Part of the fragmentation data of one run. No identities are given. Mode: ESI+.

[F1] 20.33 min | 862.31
413.12 8 | 445.07 8 | 465.76 8 | 485.07 19 | 513.27 22
537.03 24 | 550.06 19 | 571.05 21 | 572.08 8 | 578.04 15
593.09 232 | 594.07 85 | 597.29 9 | 605.44 14 | 668.25 15
690.36 22 | 705.04 8 | 708.18 371 | 709.12 157 | 747.07 52
748.20 39 | 765.68 9 | 766.51 10 | 810.69 9 | 815.86 11
844.09 23 | 845.10 19 | 862.24 999

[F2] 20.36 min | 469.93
372.10 67 | 401.13 46 | 408.01 80 | 408.98 338 | 410.03 999
431.23 119 | 432.09 105 | 433.13 79 | 433.92 49 | 436.98 228
438.02 310

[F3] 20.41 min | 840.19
302.58 35 | 354.96 25 | 358.71 145 | 397.12 288 | 418.65 26
443.95 512 | 457.85 27 | 464.21 86 | 482.08 449 | 499.18 34
528.70 36 | 542.23 50 | 570.98 999 | 580.05 20 | 598.26 143
609.68 91 | 610.38 50 | 624.30 77 | 627.78 41 | 725.10 139
736.68 34 | 754.89 22 | 778.23 91 | 800.06 31 | 808.31 47
822.08 650 | 840.01 21

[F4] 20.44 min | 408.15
290.99 32 | 369.42 72 | 370.11 999 | 371.11 580 | 372.11 984
373.20 345 | 401.91 40 | 406.44 30 | 408.19 197

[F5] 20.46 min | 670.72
459.89 139 | 508.01 37 | 525.20 150 | 526.01 151 | 551.29 68
552.11 326 | 554.12 119 | 554.74 58 | 565.42 35 | 567.43 77
579.08 74 | 580.20 113 | 593.05 50 | 595.08 245 | 597.15 295
598.00 400 | 607.25 83 | 610.84 73 | 611.95 95 | 621.10 999
623.84 51 | 625.99 45 | 627.05 112 | 638.43 57 | 639.14 112
653.10 87 | 670.32 128 | 671.09 158

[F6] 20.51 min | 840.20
358.74 114 | 396.91 302 | 400.09 37 | 443.90 406 | 446.89 33
457.97 27 | 463.93 27 | 481.90 183 | 494.93 36 | 499.93 52
512.89 50 | 570.97 999 | 577.45 53 | 579.69 43 | 588.62 27
596.98 23 | 598.12 100 | 626.02 27 | 627.95 174 | 629.17 30
702.95 95 | 703.83 129 | 725.20 122 | 736.78 33 | 755.33 53
793.36 44 | 796.00 25 | 822.06 630

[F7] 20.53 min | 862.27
411.80 36 | 484.92 30 | 504.10 68 | 505.05 21 | 537.01 17
538.32 17 | 547.09 16 | 571.06 11 | 593.07 533 | 594.06 252
620.07 13 | 708.16 390 | 709.22 280 | 732.90 15 | 738.70 21
746.09 52 | 747.23 272 | 748.22 22 | 765.23 11 | 776.54 16
793.07 27 | 804.04 14 | 816.15 12 | 843.28 15 | 862.27 999

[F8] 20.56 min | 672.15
460.70 57 | 475.00 49 | 483.16 147 | 525.19 78 | 527.06 96
551.77 66 | 555.06 505 | 556.14 125 | 566.80 70 | 574.75 38
581.02 96 | 584.00 43 | 599.06 328 | 599.89 141 | 600.74 41
603.36 55 | 612.09 122 | 616.98 151 | 620.74 55 | 622.08 999
625.89 133 | 628.08 923 | 629.34 282 | 638.94 65 | 641.13 57
644.88 60 | 654.12 90 | 672.06 93

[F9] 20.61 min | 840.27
358.86 126 | 397.01 194 | 443.80 338 | 446.99 61 | 464.20 156
481.91 278 | 511.30 76 | 512.13 81 | 513.09 71 | 571.01 711
597.15 143 | 625.60 75 | 626.97 999 | 628.24 102 | 642.06 150
695.18 58 | 707.18 98 | 724.09 263 | 725.10 167 | 752.25 301
753.51 147 | 754.13 193 | 778.53 80 | 795.07 163 | 796.19 103
811.76 58 | 821.04 105 | 822.12 599

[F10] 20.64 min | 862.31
399.23 17 | 566.26 16 | 577.26 14 | 590.58 23 | 592.94 240
594.09 144 | 612.26 21 | 618.45 12 | 682.04 13 | 708.18 292
709.17 151 | 724.31 12 | 725.33 13 | 745.21 33 | 746.22 136
747.22 424 | 748.14 118 | 803.45 14 | 862.29 999

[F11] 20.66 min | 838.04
315.98 52 | 327.77 35 | 389.78 65 | 397.13 106 | 447.03 108
448.65 95 | 481.82 56 | 511.01 333 | 576.09 36 | 593.99 50
596.00 605 | 598.46 53 | 607.57 36 | 625.18 41 | 625.92 999
626.52 57 | 641.20 69 | 723.10 659 | 732.13 100 | 733.06 111
735.11 64 | 751.19 501 | 753.18 526 | 794.14 359 | 805.81 43
810.15 74 | 818.80 36 | 819.76 86

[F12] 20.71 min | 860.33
564.27 28 | 591.07 126 | 592.09 32 | 689.12 28 | 706.15 61
745.19 999 | 746.20 364 | 860.25 206

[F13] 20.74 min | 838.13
292.72 25 | 333.80 86 | 397.00 63 | 446.92 71 | 482.17 40
483.17 37 | 510.39 26 | 511.00 308 | 552.07 50 | 555.73 24
568.91 25 | 586.64 29 | 596.06 410 | 608.10 25 | 625.97 999
641.34 31 | 695.12 48 | 711.07 54 | 722.47 49 | 723.13 557
735.09 52 | 737.27 25 | 751.28 438 | 753.15 138 | 777.26 52
794.22 307 | 820.04 74

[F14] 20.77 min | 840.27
358.76 78 | 397.00 157 | 443.89 187 | 447.28 72 | 482.04 266
483.09 63 | 512.01 134 | 522.35 48 | 571.05 640 | 595.98 167
597.05 155 | 598.02 92 | 626.07 430 | 627.00 999 | 628.08 287
642.25 127 | 643.38 43 | 653.33 58 | 724.03 234 | 725.21 287
752.14 329 | 753.27 149 | 754.15 165 | 755.18 185 | 795.21 75
796.31 48 | 821.23 117 | 822.18 450

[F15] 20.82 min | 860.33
591.05 104 | 706.17 59 | 745.20 999 | 746.21 329 | 860.28 210

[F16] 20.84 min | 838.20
397.25 59 | 415.31 69 | 433.63 57 | 446.70 151 | 447.35 136
482.81 72 | 511.09 209 | 552.27 37 | 565.66 109 | 575.19 37
596.07 324 | 607.51 85 | 609.86 66 | 625.98 999 | 633.39 46
640.48 41 | 641.45 40 | 655.52 57 | 701.50 98 | 722.95 456
733.23 41 | 751.39 249 | 753.06 97 | 762.62 109 | 794.16 72
810.12 80 | 818.81 99 | 820.07 123

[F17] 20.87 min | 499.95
404.12 119 | 432.06 50 | 440.03 999 | 464.01 266 | 468.04 379
500.09 44

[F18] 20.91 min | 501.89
406.21 46 | 434.15 27 | 441.12 121 | 442.05 999 | 464.04 48
465.00 25 | 466.02 105 | 469.08 41 | 469.99 304

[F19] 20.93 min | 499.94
404.12 162 | 432.11 55 | 440.03 999 | 464.04 344 | 468.02 285
500.06 45

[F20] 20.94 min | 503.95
406.12 44 | 407.19 27 | 408.06 25 | 442.02 86 | 443.05 761
444.05 999 | 464.95 30 | 465.98 108 | 467.08 65 | 467.93 66
471.06 221 | 472.04 443

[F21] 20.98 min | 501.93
404.15 31 | 406.14 36 | 440.18 28 | 441.11 117 | 442.05 999
464.01 51 | 465.00 23 | 466.06 99 | 469.08 34 | 470.01 319

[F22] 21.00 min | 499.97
369.90 31 | 404.13 133 | 432.19 74 | 440.03 999 | 464.00 242
468.04 333 | 499.98 43

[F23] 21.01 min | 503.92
406.21 104 | 407.14 26 | 408.18 55 | 434.19 26 | 442.13 103
443.12 999 | 444.06 879 | 465.30 45 | 466.12 145 | 467.13 106
468.07 104 | 471.04 337 | 472.02 331 | 503.97 25

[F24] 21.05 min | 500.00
404.13 134 | 432.06 71 | 440.02 999 | 464.05 248 | 468.03 312
500.04 33

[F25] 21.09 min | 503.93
406.20 63 | 407.10 21 | 408.11 36 | 442.07 48 | 443.07 699
444.06 999 | 465.16 26 | 466.05 62 | 467.00 58 | 467.98 69
471.03 220 | 472.03 311 | 504.09 40

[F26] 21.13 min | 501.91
404.14 27 | 406.09 32 | 434.11 27 | 441.11 121 | 442.05 999
464.02 54 | 465.04 28 | 466.02 131 | 469.16 30 | 470.00 322

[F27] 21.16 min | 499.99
404.15 130 | 432.17 27 | 439.99 999 | 440.96 27 | 464.03 226
467.99 387 | 500.10 50

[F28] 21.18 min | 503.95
406.20 27 | 430.03 20 | 442.11 41 | 443.06 377 | 444.02 999
445.33 25 | 465.92 63 | 468.12 44 | 471.05 79 | 472.03 330

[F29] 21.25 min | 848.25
578.97 22 | 579.96 35 | 596.97 66 | 694.20 999 | 695.18 505
745.07 23 | 751.24 25 | 762.33 25 | 848.24 754

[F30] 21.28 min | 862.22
290.39 15 | 358.89 18 | 443.82 18 | 469.38 30 | 513.17 307
514.05 83 | 537.00 41 | 539.07 20 | 576.56 12 | 593.03 292
594.03 129 | 610.95 20 | 693.15 32 | 694.16 54 | 708.14 564
709.10 188 | 720.22 32 | 725.85 14 | 746.34 22 | 747.22 111
748.32 45 | 765.26 50 | 766.07 19 | 793.90 17 | 844.30 33
845.32 18 | 862.35 999

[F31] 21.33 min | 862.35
444.07 13 | 513.11 218 | 514.08 67 | 538.97 12 | 576.83 9
593.13 236 | 594.05 114 | 611.02 31 | 690.71 10 | 693.20 58
694.23 41 | 708.16 381 | 709.12 200 | 719.05 18 | 720.03 9
746.23 12 | 747.21 46 | 748.13 21 | 765.21 66 | 794.27 12
844.24 12 | 844.94 13 | 862.25 999

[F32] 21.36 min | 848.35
490.11 29 | 579.01 50 | 580.23 47 | 597.15 28 | 694.23 999
695.22 450 | 821.30 20 | 830.24 59 | 848.22 824

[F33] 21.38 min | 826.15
254.69 24 | 304.08 119 | 359.13 233 | 383.21 79 | 429.81 54
443.88 999 | 467.77 252 | 553.53 89 | 556.83 983 | 557.99 37
597.95 84 | 613.28 23 | 619.66 57 | 624.81 50 | 628.12 114
673.79 54 | 689.31 154 | 711.05 160 | 741.00 144 | 751.11 36
807.42 50 | 808.02 32

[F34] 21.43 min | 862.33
415.96 17 | 443.97 11 | 513.19 258 | 514.23 60 | 539.32 16
593.06 250 | 594.08 75 | 611.15 26 | 693.22 88 | 694.16 29
708.18 472 | 709.20 215 | 719.19 12 | 725.25 13 | 729.04 10
746.54 20 | 747.36 55 | 748.25 35 | 765.29 45 | 766.18 25
776.92 10 | 805.25 11 | 845.30 19 | 862.24 999

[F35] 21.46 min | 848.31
490.04 21 | 578.96 36 | 597.17 79 | 598.15 28 | 694.18 999
695.21 334 | 830.25 50 | 848.18 655

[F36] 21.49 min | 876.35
329.67 20 | 497.71 21 | 527.08 73 | 567.00 32 | 580.10 133
581.00 64 | 607.02 126 | 608.17 42 | 705.32 23 | 706.18 21
707.37 124 | 708.31 25 | 722.21 70 | 723.18 43 | 761.13 999
762.15 509 | 876.25 879

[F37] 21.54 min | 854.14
327.91 38 | 331.96 67 | 350.02 50 | 396.99 73 | 508.96 102
526.95 257 | 584.26 83 | 594.19 50 | 612.04 999 | 624.00 50
635.92 35 | 640.73 37 | 642.06 441 | 659.17 41 | 683.01 55
727.18 450 | 739.12 674 | 741.44 53 | 751.71 58 | 753.15 70
755.06 52 | 769.17 238 | 779.29 40 | 791.96 40 | 807.19 44
810.16 218 | 825.97 137 | 836.09 96

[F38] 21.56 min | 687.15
578.84 28 | 585.09 30 | 587.28 99 | 591.62 26 | 613.11 770
614.01 57 | 619.23 91 | 621.45 21 | 622.99 106 | 624.77 21
627.03 31 | 629.97 86 | 636.04 154 | 637.01 26 | 640.30 102
641.07 443 | 658.38 20 | 659.08 692 | 660.09 84 | 661.59 123
662.32 72 | 663.14 999 | 664.10 20 | 669.06 735 | 680.64 22
685.40 97 | 687.12 122

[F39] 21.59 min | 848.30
466.07 35 | 579.01 93 | 580.00 40 | 597.21 114 | 598.11 27
668.96 30 | 694.20 999 | 695.13 457 | 830.29 72 | 848.22 787

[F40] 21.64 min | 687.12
553.01 37 | 568.43 35 | 578.84 50 | 585.43 32 | 587.14 61
590.91 41 | 613.05 999 | 614.02 53 | 615.08 33 | 617.91 69
622.99 93 | 629.99 169 | 635.25 82 | 636.13 438 | 636.99 83
640.03 83 | 641.02 688 | 657.92 50 | 659.11 882 | 661.63 95
662.69 539 | 663.42 526 | 668.16 40 | 669.03 934 | 682.13 37
684.48 40 | 685.46 126 | 687.13 285

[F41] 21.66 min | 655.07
495.35 47 | 521.00 24 | 566.92 21 | 581.08 277 | 583.21 25
587.95 28 | 598.34 32 | 608.95 50 | 609.60 33 | 611.23 45
617.10 74 | 618.34 152 | 619.74 218 | 620.77 999 | 621.44 488
637.01 95 | 655.36 92

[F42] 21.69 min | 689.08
484.00 70 | 572.44 86 | 580.16 92 | 582.65 81 | 588.13 119
589.01 71 | 610.18 129 | 611.09 94 | 613.93 414 | 615.03 888
618.26 82 | 620.50 72 | 641.14 121 | 641.96 471 | 642.94 474
656.79 118 | 659.92 258 | 661.09 277 | 663.39 155 | 664.41 274
665.32 438 | 666.16 189 | 669.97 280 | 671.00 999 | 680.65 113
681.87 99 | 686.89 172 | 689.03 561

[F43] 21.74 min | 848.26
346.71 20 | 578.92 72 | 597.06 35 | 605.91 43 | 622.11 24
694.17 999 | 695.15 340 | 751.52 42 | 752.29 21 | 830.23 59
848.21 726

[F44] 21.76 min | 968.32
536.81 12 | 549.97 9 | 576.76 17 | 699.07 420 | 700.13 257
706.77 9 | 747.48 11 | 814.15 325 | 815.17 91 | 830.68 12
853.12 39 | 854.19 18 | 866.21 12 | 899.22 14 | 949.09 9
968.25 999

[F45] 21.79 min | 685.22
390.83 65 | 400.11 39 | 403.98 30 | 412.55 28 | 429.07 78
459.94 29 | 474.37 22 | 479.33 35 | 490.70 42 | 548.43 25
551.37 21 | 567.16 109 | 607.10 78 | 616.47 53 | 623.97 39
635.07 999 | 639.10 116 | 656.38 85 | 667.05 24 | 685.30 701

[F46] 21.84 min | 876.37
349.86 38 | 443.27 43 | 551.04 47 | 579.84 40 | 605.83 105
606.97 182 | 607.83 65 | 633.87 44 | 652.73 64 | 672.44 66
682.33 47 | 693.12 75 | 704.96 116 | 707.08 191 | 707.99 101
722.23 90 | 723.15 53 | 740.24 242 | 760.61 96 | 761.24 999
762.23 519 | 780.08 73 | 808.09 85 | 822.57 38 | 829.79 67
848.10 108 | 849.47 43 | 876.22 849

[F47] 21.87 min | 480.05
370.09 29 | 406.11 234 | 420.10 999 | 444.02 199 | 448.06 333
480.04 69

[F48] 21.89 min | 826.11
330.74 30 | 358.93 173 | 382.95 28 | 443.92 512 | 467.80 83
556.86 999 | 557.85 41 | 562.41 30 | 584.05 22 | 612.22 34
650.44 44 | 711.25 48 | 736.48 54 | 779.46 34 | 782.23 31
803.03 50 | 808.23 117

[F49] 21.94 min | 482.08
384.26 26 | 386.27 48 | 407.88 55 | 413.99 22 | 421.32 64
422.09 999 | 443.99 130 | 445.05 29 | 446.13 110 | 450.05 248
482.06 48

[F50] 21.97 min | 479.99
384.23 98 | 406.05 34 | 412.09 32 | 420.05 999 | 444.14 347
448.03 466 | 462.13 40 | 480.01 130

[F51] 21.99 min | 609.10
515.21 33 | 531.11 258 | 541.22 21 | 559.08 94 | 577.08 87
591.07 999 | 609.13 111

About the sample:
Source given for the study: six distinct collections of cyanobacteria
Acquired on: LCQ Classic
Preparation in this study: Cyanobacterial extracts fractionated into nine fractions by polarity; LC-MS/MS on an LCQ Classic.
Study: Molecular networking as a dereplication strategy-Figure 3
Accession: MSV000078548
